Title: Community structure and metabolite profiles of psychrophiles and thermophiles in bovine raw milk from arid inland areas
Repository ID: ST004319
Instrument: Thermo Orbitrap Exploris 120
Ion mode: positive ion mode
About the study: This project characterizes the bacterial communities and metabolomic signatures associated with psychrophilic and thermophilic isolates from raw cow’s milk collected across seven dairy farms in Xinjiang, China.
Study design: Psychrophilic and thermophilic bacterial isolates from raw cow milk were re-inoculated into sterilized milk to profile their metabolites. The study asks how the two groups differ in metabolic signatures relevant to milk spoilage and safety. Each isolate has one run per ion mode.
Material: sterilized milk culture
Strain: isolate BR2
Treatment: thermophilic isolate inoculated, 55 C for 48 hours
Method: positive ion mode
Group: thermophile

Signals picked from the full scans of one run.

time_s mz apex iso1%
68 233.9829 4.7e4 -
68 203.1397 4.7e4 -
68 306.0407 4.5e5 -
68 130.0503 3.7e5 -
68 174.5412 3.6e5 17
68 151.0970 3.3e5 -
68 173.0789 2.6e5 -
68 247.1674 2.6e5 13
68 343.9950 1.9e5 -
68 122.0968 1.8e5 -
68 169.9779 1.8e5 -
68 164.9726 1.8e5 -
68 245.0776 1.8e5 13
68 164.0347 1.4e5 -
68 204.9674 1.4e5 -
68 175.5412 1.3e5 -
68 136.0761 1.3e5 -
68 298.1156 1.2e5 -
68 289.0908 1.1e5 -
68 343.0249 1.1e5 -
68 284.1347 1.1e5 -
68 205.9994 1.1e5 -
68 180.0886 1.0e5 -
68 251.1134 9.7e4 -
68 125.0714 9.7e4 -
68 277.0872 9.7e4 -
68 155.0469 9.5e4 -
68 382.2085 9.3e4 -
68 316.1036 9.0e4 -
68 282.1207 8.8e4 -
68 237.1241 8.8e4 -
68 344.0985 8.3e4 -
68 280.0889 8.1e4 -
68 102.0916 8.1e4 -
68 376.1251 7.0e4 -
68 282.1559 6.9e4 -
68 394.1357 6.9e4 -
68 166.0980 6.9e4 -
68 238.1445 6.5e4 -
68 252.1604 6.4e4 -
68 244.9990 6.1e4 -
68 221.9830 5.9e4 -
68 308.0889 5.9e4 -
68 203.9723 5.2e4 -
68 236.1289 5.0e4 -
68 186.0768 5.0e4 -
68 303.1060 4.9e4 -
68 289.0701 4.9e4 -
68 121.0652 4.8e4 -
69 222.1132 3.0e5 13
69 305.1217 1.4e5 -
69 180.1025 7.3e4 -
69 208.1340 5.4e4 -
69 200.1289 4.9e4 -
69 437.1644 4.8e4 -
69 231.0196 4.8e4 -
69 177.0665 4.8e4 -
69 193.0978 4.7e4 -
69 290.2336 1.2e5 -
69 146.9618 8.6e4 -
69 146.0816 5.9e4 -
69 201.9730 5.5e4 -
69 111.5194 5.5e4 -
69 138.0918 5.4e4 -
69 328.1978 4.7e4 -
69 127.0506 3.9e5 -
69 302.1973 3.6e5 21
69 217.1554 1.3e5 -
69 114.0665 1.3e5 -
69 174.1495 8.2e4 -
69 224.9889 5.2e4 -
69 102.0133 5.3e4 -
70 100.5105 4.8e5 -
70 342.0158 1.0e5 -
70 127.0506 4.7e5 -
70 244.1920 7.8e4 -
70 243.0985 4.8e4 -
70 221.1706 1.5e5 30
71 226.0847 1.8e5 -
71 198.0533 1.7e5 -
71 203.0088 1.7e5 -
72 173.0337 1.3e5 -
72 100.0760 8.0e4 -
72 293.1719 8.1e4 -
72 286.0699 5.6e4 -
72 251.0351 5.6e4 -
72 172.0061 4.9e4 -
73 100.5103 4.8e5 -
73 256.9991 2.9e5 -
73 154.0504 2.3e5 -
73 301.0255 2.0e5 -
73 153.9983 1.6e5 -
73 348.0390 1.1e5 -
73 342.0521 9.7e4 -
73 267.0874 5.4e4 -
73 174.0315 5.4e4 -
73 176.0325 4.9e4 -
73 463.0790 4.9e4 -
73 172.0336 3.8e5 19
73 164.0474 2.4e5 14
73 284.0101 2.2e5 -
73 258.0072 1.9e5 13
73 298.0258 1.0e5 23
73 243.0508 1.0e5 -
73 275.0098 1.0e5 -
73 332.0668 7.9e4 -
73 275.0735 7.5e4 28
73 548.1319 6.8e4 37
73 301.1269 6.5e4 -
73 150.0204 5.7e4 -
73 302.0329 4.7e4 -
73 156.9911 7.0e4 -
74 209.9649 4.9e4 -
74 232.9809 2.7e5 -
74 217.9574 9.1e4 -
75 159.9621 6.8e4 -
75 100.5102 4.8e5 -
76 102.0132 4.9e4 -
76 346.2236 6.0e4 22
76 227.9836 5.2e4 -
77 217.1053 4.2e5 9
77 240.1814 7.0e4 -
78 258.8873 4.8e4 -
78 128.9512 1.3e5 -
79 171.9935 4.1e5 -
79 130.0083 1.7e5 -
80 102.0132 5.7e4 -
81 184.1702 6.7e4 -
81 117.9350 6.6e4 -
81 521.3369 2.3e5 35
81 220.1187 2.1e5 12
81 102.0917 4.6e4 -
82 100.5102 4.7e5 -
82 130.0083 1.7e5 -
82 112.0183 2.5e5 -
82 156.9665 2.3e5 -
82 441.2093 5.5e4 -
82 125.9866 1.9e5 -
82 187.9607 4.6e4 -
83 102.0341 1.4e5 -
83 187.0946 1.1e5 -
83 294.8638 5.0e4 -
83 265.1968 1.0e5 32
83 184.9615 7.5e4 -
83 118.5280 1.1e5 -
84 112.0183 2.6e5 8
85 251.1399 4.6e4 -
85 115.9644 1.8e5 -
86 300.1998 8.7e4 47
86 199.9885 3.4e5 -
86 171.0294 9.1e4 -
87 148.9774 5.0e5 -
87 233.1501 6.1e4 -
87 110.5222 8.5e4 -
87 100.5102 4.5e5 -
88 258.1708 3.3e5 15
88 231.1710 9.9e4 13
89 100.5102 4.1e5 -
89 117.9349 6.2e4 -
89 316.2128 5.4e4 -
90 124.0873 1.3e5 -
90 441.3337 6.4e4 -
92 346.2235 4.4e5 17
92 115.9644 1.7e5 -
92 165.9832 6.8e4 -
92 296.1363 5.1e4 -
94 100.5102 3.7e5 -
95 102.0132 5.2e4 -
95 124.0873 1.3e5 -
96 261.1317 6.3e4 -
96 239.1497 2.9e5 12
96 102.0132 4.6e4 -
97 100.5102 3.6e5 -
97 115.9644 1.6e5 -
100 115.9644 1.5e5 -
100 100.5101 3.3e5 -
101 235.1449 4.4e5 15
102 100.5102 3.6e5 -
102 115.9644 1.5e5 -
102 126.9723 1.5e5 -
102 102.0132 5.3e4 -
104 115.9644 1.4e5 -
105 115.9644 1.4e5 -
106 334.0909 6.8e4 -
106 132.0447 8.5e4 -
107 115.9644 1.4e5 -
107 231.1710 4.9e4 -
108 100.5102 3.5e5 -
111 100.5102 3.0e5 -
112 293.1919 5.1e4 -
112 114.9674 5.5e4 -
113 115.9644 1.4e5 -
114 301.1420 1.4e5 -
115 231.1211 2.3e5 -
115 111.0206 4.0e5 -
115 102.0133 5.0e4 -
115 209.1391 2.8e5 -
116 111.9687 1.6e5 -
116 265.6986 8.1e4 -
117 227.1763 5.2e4 -
118 265.1969 2.5e5 -
118 273.1356 5.0e4 -
119 127.0393 2.2e5 -
119 258.0070 3.3e5 -
119 307.1874 2.9e5 18
119 154.9673 1.6e5 -
119 501.9984 5.4e4 42
119 333.0518 5.0e4 -
119 171.0552 3.6e5 -
119 362.0546 2.8e5 15
119 165.5358 2.3e5 15
119 180.0415 1.3e5 -
119 180.0872 1.3e5 -
119 316.0492 1.2e5 -
119 275.0097 1.1e5 -
119 357.0757 9.2e4 -
119 290.0895 7.6e4 -
119 233.0244 5.6e4 -
119 297.0458 4.9e4 -
120 315.0411 3.9e5 -
120 111.0206 3.7e5 -
120 289.0891 2.2e5 26
120 576.1631 1.5e5 46
120 419.6502 1.3e5 37
120 298.0257 1.2e5 -
120 251.0351 1.0e5 -
120 180.0605 7.7e4 -
120 477.0944 7.5e4 29
120 352.0257 6.9e4 -
120 163.0607 6.7e4 -
120 347.0730 6.1e4 -
120 181.0393 5.8e4 -
120 266.0148 5.4e4 -
120 420.6511 4.9e4 -
120 256.9990 3.4e5 -
120 281.1029 1.4e5 26
120 346.0822 9.4e4 14
120 285.0182 5.4e4 -
120 163.0662 5.3e4 -
120 545.2335 1.4e5 29
120 356.0677 1.1e5 -
120 403.0578 7.9e4 29
120 357.0529 6.5e4 30
120 291.1462 6.0e4 -
121 300.0854 1.3e5 -
121 262.1294 1.0e5 -
121 205.0976 7.2e4 -
121 186.0218 6.3e4 -
121 188.0712 1.0e5 -
121 334.0597 6.0e4 -
121 171.5569 5.7e4 -
121 150.0203 4.8e4 -
122 111.0205 3.9e5 -
123 125.9866 1.7e5 -
124 115.9644 1.4e5 -
124 184.4859 5.3e4 -
125 100.5102 3.7e5 -
125 148.0189 1.2e5 -
125 200.0288 5.8e4 -
125 436.3436 4.7e4 -
125 183.0211 8.6e4 -
125 316.9758 7.3e4 -
125 139.9826 3.3e5 -
125 135.9457 5.2e4 -
126 201.0458 2.1e5 -
126 299.9730 8.8e4 -
126 119.0732 8.4e4 -
126 112.0183 1.8e5 -
126 120.0239 1.7e5 -
126 203.0426 8.1e4 -
126 141.0106 7.7e4 -
126 180.9903 6.2e4 -
126 162.9986 2.6e5 -
126 202.0325 1.1e5 -
126 170.4886 5.0e4 -
127 202.0353 1.1e5 -
127 283.2641 5.9e4 -
127 461.1701 5.2e4 -
127 167.9776 1.6e5 -
128 176.0139 1.2e5 -
128 163.1333 5.5e4 -
129 111.0205 4.6e5 -
129 115.9643 1.2e5 -
129 392.2890 7.5e4 -
129 324.2178 7.5e4 -
129 234.9478 6.0e4 -
130 310.1142 7.1e4 -
130 115.9644 1.4e5 -
130 118.0303 5.2e4 -
131 114.9657 6.2e4 -
131 111.0205 3.9e5 -
132 112.0183 1.5e5 -
133 130.9667 4.2e5 -
134 100.5102 2.9e5 -
136 231.1710 9.7e4 -
136 102.0133 4.6e4 -
137 100.5102 2.8e5 -
137 102.0341 1.0e5 -
138 317.2164 5.0e4 -
139 300.2022 5.6e4 -
140 283.1761 7.1e4 -
140 316.2129 2.6e5 -
141 100.5102 2.8e5 -
141 115.9644 1.2e5 -
144 111.0205 3.4e5 -
146 100.5103 2.5e5 -
147 333.1531 3.4e5 18
147 328.1977 8.8e4 18
147 356.2292 6.3e4 23
149 100.5102 2.5e5 -
149 115.9644 1.2e5 -
150 127.0393 1.6e5 -
151 100.5102 2.7e5 -
154 111.0205 3.3e5 -
154 169.9779 4.9e4 -
154 115.9644 1.1e5 -
156 125.9866 1.5e5 -
156 114.0916 8.7e4 -
156 115.9644 1.1e5 -
158 114.0916 4.7e5 -
159 111.9686 1.3e5 -
160 115.9643 9.5e4 -
160 100.5101 2.8e5 -
161 124.0871 9.1e4 -
163 125.9865 1.4e5 -
164 127.0393 1.7e5 -
164 115.9643 1.1e5 -
164 124.0871 9.2e4 -
167 125.9865 1.4e5 -
168 149.0236 3.5e5 -
172 100.5101 2.6e5 -
173 115.9643 1.0e5 -
173 328.1037 5.1e4 -
174 166.0503 8.9e4 -
175 148.0397 1.5e5 -
175 350.0855 1.2e5 -
177 114.9674 4.7e4 -
178 253.1652 9.3e4 16
179 190.9936 1.7e5 -
179 264.1888 7.4e4 -
182 115.9643 1.1e5 -
183 100.5101 2.5e5 -
186 130.1592 8.0e4 -
187 344.1349 6.0e4 15
189 293.1917 1.8e5 -
189 102.0340 8.5e4 -
189 585.3760 4.9e4 42
190 169.0500 2.0e5 10
190 126.9723 1.1e5 -
190 293.6934 5.9e4 27
191 100.5101 2.5e5 -
193 102.0340 8.6e4 -
193 100.5101 2.5e5 -
193 208.1337 7.6e4 -
196 115.9643 8.7e4 -
196 100.5101 2.4e5 -
197 100.5101 2.5e5 -
198 300.1996 9.4e4 -
198 163.0394 7.4e4 -
199 202.1807 2.4e5 14
199 301.1419 1.4e5 -
199 115.9643 1.0e5 -
199 252.1601 6.2e4 22
199 112.0182 1.5e5 -
200 100.5101 2.5e5 -
200 192.1388 7.4e4 -
201 271.1785 1.3e5 33
201 768.5384 1.3e5 55
202 114.0665 1.2e5 -
202 193.1389 5.3e4 -
202 344.2289 6.9e4 -
202 302.1973 5.0e4 -
202 154.0503 4.7e4 -
203 124.0872 1.7e5 -
203 629.4023 5.9e4 42
203 315.2048 2.5e5 39
204 115.9643 9.3e4 -
204 113.0964 8.5e4 -
204 100.5101 2.1e5 -
205 227.5002 2.2e5 40
205 340.7468 6.9e4 48
206 245.1366 2.6e5 11
206 112.0182 1.7e5 -
206 223.1546 2.5e5 13
207 271.1892 5.1e4 -
207 280.8582 1.9e5 50
207 407.7894 1.4e5 -
208 420.7838 1.2e5 53
208 100.5101 2.3e5 -
208 293.1917 1.0e5 32
208 394.1354 7.8e4 -
209 420.1876 1.2e5 29
209 278.1862 8.0e4 -
210 434.7811 4.6e5 53
210 375.7678 7.8e4 54
210 250.8477 7.1e4 50
210 868.5551 7.1e4 59
210 223.4881 9.4e4 41
210 428.7993 7.4e4 53
211 270.8547 3.4e5 46
